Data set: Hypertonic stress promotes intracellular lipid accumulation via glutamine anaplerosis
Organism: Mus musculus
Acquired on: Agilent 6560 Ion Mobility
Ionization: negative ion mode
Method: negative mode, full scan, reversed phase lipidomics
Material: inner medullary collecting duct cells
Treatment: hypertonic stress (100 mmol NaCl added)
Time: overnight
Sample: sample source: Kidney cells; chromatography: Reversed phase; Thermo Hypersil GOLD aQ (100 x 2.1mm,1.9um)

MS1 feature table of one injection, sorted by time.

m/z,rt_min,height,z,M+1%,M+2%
1489.1440,13.05,9.1e3,-,-,-
144.9917,13.05,8.9e3,-,-,-
369.0022,13.05,7.7e3,-,-,-
1557.1586,13.07,2.0e4,-,-,-
649.6117,13.07,1.4e4,-,-,-
663.6224,13.07,1.4e4,-,-,-
1515.1605,13.07,1.4e4,1,88,-
1622.1657,13.07,1.2e4,1,108,-
594.5110,13.07,9.6e3,-,-,-
291.0056,13.07,8.4e3,-,-,-
323.0094,13.07,8.1e3,-,-,-
1546.1372,13.08,2.0e4,1,93,-
1454.1091,13.08,1.8e4,1,76,47
707.0389,13.08,7.8e3,-,-,-
850.5927,13.10,1.3e4,1,58,-
1416.0768,13.10,1.3e4,1,97,72
808.5127,13.10,1.1e4,-,-,-
1390.0636,13.10,1.1e4,1,86,88
1428.0953,13.10,7.7e3,1,88,-
589.0271,13.10,7.4e3,-,-,-
1681.1566,13.12,2.2e4,1,101,55
1655.1345,13.12,2.0e4,1,96,53
1603.1131,13.12,1.8e4,1,83,-
1639.1199,13.12,1.3e4,-,-,-
1458.0881,13.12,1.2e4,1,91,-
1589.1070,13.12,1.1e4,-,-,-
883.5937,13.12,9.6e3,-,-,-
1642.1669,13.12,9.5e3,-,-,-
1562.0769,13.12,8.3e3,1,110,-
1561.1010,13.12,7.7e3,-,-,-
669.0368,13.12,7.5e3,-,-,-
1671.1373,13.13,2.1e4,1,99,67
1697.1531,13.13,1.4e4,1,108,-
401.0084,13.13,8.1e3,-,-,-
633.0328,13.13,8.1e3,-,-,-
1631.1397,13.15,2.0e4,-,-,-
667.5134,13.15,1.3e4,-,-,-
325.1850,13.15,9.0e3,-,-,-
725.0367,13.15,8.1e3,-,-,-
650.6153,13.15,8.1e3,-,-,-
